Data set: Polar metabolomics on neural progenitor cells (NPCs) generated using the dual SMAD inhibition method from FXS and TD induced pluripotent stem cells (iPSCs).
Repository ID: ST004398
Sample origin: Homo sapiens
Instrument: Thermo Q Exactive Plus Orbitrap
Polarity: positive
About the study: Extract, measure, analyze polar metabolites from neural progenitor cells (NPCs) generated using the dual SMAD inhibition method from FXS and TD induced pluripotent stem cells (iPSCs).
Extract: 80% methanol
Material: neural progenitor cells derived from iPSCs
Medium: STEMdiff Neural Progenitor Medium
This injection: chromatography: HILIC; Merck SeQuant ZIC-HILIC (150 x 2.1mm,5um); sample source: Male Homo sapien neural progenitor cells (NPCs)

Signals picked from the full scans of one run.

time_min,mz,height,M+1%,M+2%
5.59,118.086,2.7e6,-,-
5.59,450.193,1.5e6,-,-
5.59,237.318,1.5e6,-,-
5.59,240.914,1.4e6,-,-
5.59,312.195,1.3e6,-,-
5.59,152.037,1.0e6,-,-
5.59,119.300,9.1e5,-,-
5.62,953.401,3.0e6,68,28
5.62,131.118,1.9e6,-,-
5.62,99.091,1.6e6,-,-
5.64,239.089,3.9e6,-,-
5.66,118.086,4.5e6,8,-
5.66,239.146,1.5e6,-,-
5.69,239.078,1.7e6,-,-
5.69,239.129,1.5e6,-,-
5.71,284.163,9.5e6,-,-
5.71,239.075,7.2e5,-,-
5.74,88.076,2.3e6,-,-
5.76,388.156,4.5e6,12,9
5.76,975.382,1.5e6,-,-
5.76,104.107,9.6e5,-,-
5.76,92.037,8.2e5,-,-
5.78,150.058,1.9e7,5,5
5.78,133.032,5.8e6,5,7
5.78,248.149,7.1e5,-,-
5.81,737.284,5.1e6,33,15
5.81,104.053,1.6e6,-,-
5.81,443.195,1.6e6,23,-
5.83,499.186,7.7e6,20,8
5.83,205.097,3.3e6,11,-
5.83,188.070,3.2e6,11,-
5.83,327.205,2.3e6,15,-
5.85,189.087,1.4e6,10,-
5.85,515.160,1.1e6,24,19
5.85,342.169,7.6e5,13,-
5.88,107.061,1.8e6,-,-
5.88,144.982,1.6e6,-,-
5.88,130.050,1.1e6,-,-
5.88,148.060,1.0e6,-,-
5.88,111.092,9.2e5,-,-
5.88,100.112,9.1e5,-,-
5.88,72.081,8.9e5,-,-
5.90,277.061,5.0e6,7,8
5.92,261.087,1.3e7,8,5
5.92,74.097,3.5e6,-,-
5.92,88.076,2.7e6,6,-
5.99,482.191,1.6e6,20,4
5.99,283.069,9.3e5,9,-
6.02,112.051,6.1e6,4,-
6.02,244.092,3.2e6,11,-
6.04,487.178,8.5e5,16,-
6.07,266.074,1.1e6,11,-
6.09,74.097,3.8e6,-,-
6.09,131.118,1.8e6,-,-
6.21,73.077,1.0e6,-,-
6.26,104.071,1.2e6,-,-
6.26,282.119,1.2e6,17,-
6.26,194.048,1.1e6,6,5
6.28,72.081,6.1e6,-,-
6.38,189.123,7.5e6,9,-
6.38,127.050,4.9e6,6,-
6.38,81.045,8.8e5,-,-
6.40,72.081,2.1e7,5,-
6.40,87.044,1.5e6,-,-
6.42,118.086,5.5e7,0,-
6.42,72.081,1.9e7,5,-
6.42,119.090,3.1e6,7,-
6.47,159.113,1.1e6,-,-
6.49,306.080,1.7e6,14,-
6.49,284.099,1.6e6,12,-
6.49,114.066,7.6e5,-,-
6.52,70.066,1.6e6,-,-
6.52,152.057,1.4e6,-,-
6.54,322.054,7.8e5,-,-
6.54,92.037,7.3e5,-,-
6.57,116.071,5.5e8,-,-
6.57,354.169,2.5e6,16,-
6.61,116.064,2.3e6,-,-
6.61,160.034,1.8e6,-,-
6.64,70.066,1.1e7,-,-
6.66,116.071,8.7e8,0,-
6.66,117.074,4.9e7,2,1
6.66,71.069,2.6e6,-,-
6.66,157.097,2.4e6,8,-
6.66,368.166,1.6e6,24,-
6.71,117.074,4.2e7,3,1
6.71,116.067,7.0e6,-,-
6.73,116.076,1.8e6,-,-
6.75,116.082,1.3e6,-,-
6.75,234.077,1.3e6,-,-
6.75,132.102,1.3e6,-,-
6.78,117.068,1.9e6,-,-
6.78,226.045,1.5e6,11,-
6.78,119.049,1.0e6,-,-
6.80,182.081,2.5e7,10,-
6.80,136.076,5.5e6,8,-
6.80,165.054,5.5e6,9,-
6.80,123.044,1.9e6,-,-
6.82,147.044,1.0e6,-,-
6.94,123.040,1.0e6,-,-
6.97,131.118,1.4e6,-,-
7.01,122.081,2.3e6,4,-
7.01,113.108,9.5e5,-,-
7.04,72.081,2.5e6,-,-
7.04,149.027,7.5e5,-,-
7.06,162.112,7.7e7,8,1
7.06,147.121,3.6e6,6,-
7.09,146.117,4.8e7,0,-
7.09,122.081,1.8e6,5,-
7.09,203.052,1.2e6,-,-
7.11,87.044,4.6e6,5,-
7.11,88.076,2.7e6,-,-
7.16,173.092,2.6e6,8,-
7.16,113.108,9.5e5,-,-
7.18,385.128,1.1e6,15,-
7.20,132.102,1.0e6,-,-
7.20,146.165,7.2e5,-,-
7.25,147.022,5.6e6,5,4
7.25,166.053,1.8e6,5,5
7.25,118.086,8.0e5,-,-
7.32,269.039,1.0e6,-,-
7.35,247.057,3.3e6,7,1
7.35,344.090,9.0e5,16,-
7.37,255.101,1.3e6,10,3
7.40,205.068,5.9e6,7,1
7.42,332.117,9.8e5,11,-
7.44,212.095,2.0e7,-,-
7.44,304.086,2.2e6,5,-
7.44,287.060,1.5e6,-,-
7.49,322.106,1.2e6,14,-
7.51,214.091,8.5e5,-,-
7.54,183.086,2.4e6,6,-
7.54,96.045,1.3e6,-,-
7.54,219.097,1.2e6,10,-
7.54,129.055,7.9e5,-,-
7.54,142.050,7.6e5,-,-
7.61,160.060,4.8e6,7,-
7.61,96.045,3.9e6,5,-
7.61,247.140,2.6e6,12,-
7.61,713.066,1.2e6,9,78
7.61,711.069,1.0e6,7,-
7.61,338.050,9.4e5,-,-
7.61,401.158,8.5e5,17,-
7.63,178.071,1.3e8,7,1
7.63,252.107,6.5e6,11,2
7.63,114.055,4.8e6,6,-
7.63,132.065,4.4e6,6,-
7.63,282.118,3.7e6,12,-
7.63,274.092,3.1e6,11,-
7.63,302.070,3.0e6,-,-
7.63,142.050,2.5e6,5,-
7.63,198.097,1.5e6,-,-
7.63,234.097,7.8e5,-,-
7.66,310.113,2.3e6,12,4
7.66,200.053,1.9e6,-,-
7.66,380.112,1.4e6,15,-
7.66,222.035,1.3e6,-,-
7.66,292.102,1.0e6,16,-
7.66,239.139,1.0e6,13,-
7.66,301.074,7.5e5,-,-
7.68,203.052,8.5e5,-,-
7.70,205.068,1.4e6,-,-
7.70,307.026,9.2e5,-,-
7.73,121.069,1.5e6,-,-
7.73,144.065,1.3e6,7,-
7.73,332.095,1.3e6,13,-
7.73,263.073,8.6e5,-,-
7.75,234.077,2.0e6,10,-
7.75,391.101,1.3e6,12,-
7.77,162.076,3.0e6,7,-
7.77,88.076,2.7e6,6,-
7.77,72.081,2.6e6,-,-
7.77,219.134,8.5e5,-,-
7.80,120.066,5.5e7,-,-
7.80,102.055,1.0e7,5,-
7.80,74.061,8.8e6,4,-
7.80,217.061,2.3e6,-,-
7.80,213.098,2.1e6,10,-
7.80,86.097,1.8e6,-,-
7.80,233.035,7.2e5,-,-
7.82,195.080,1.8e6,-,-
7.82,666.131,1.4e6,35,-
7.82,251.123,7.9e5,-,-
7.85,90.055,9.3e6,-,-
7.85,335.094,1.1e6,-,-
7.85,132.101,7.2e5,-,-
7.87,74.097,3.7e6,-,-
7.89,83.061,3.8e6,-,-
7.89,114.066,2.9e6,-,-
7.89,86.060,7.3e5,-,-
7.92,132.077,7.0e8,5,-
7.92,90.055,4.4e7,-,-
7.92,133.074,8.1e6,-,-
7.92,296.065,1.1e6,-,-
7.92,336.087,1.1e6,-,-
7.92,258.122,8.6e5,-,-
7.94,280.092,7.8e6,9,-
7.94,114.066,3.2e6,5,-
7.94,263.146,2.1e6,-,-
7.96,258.110,1.7e8,8,1
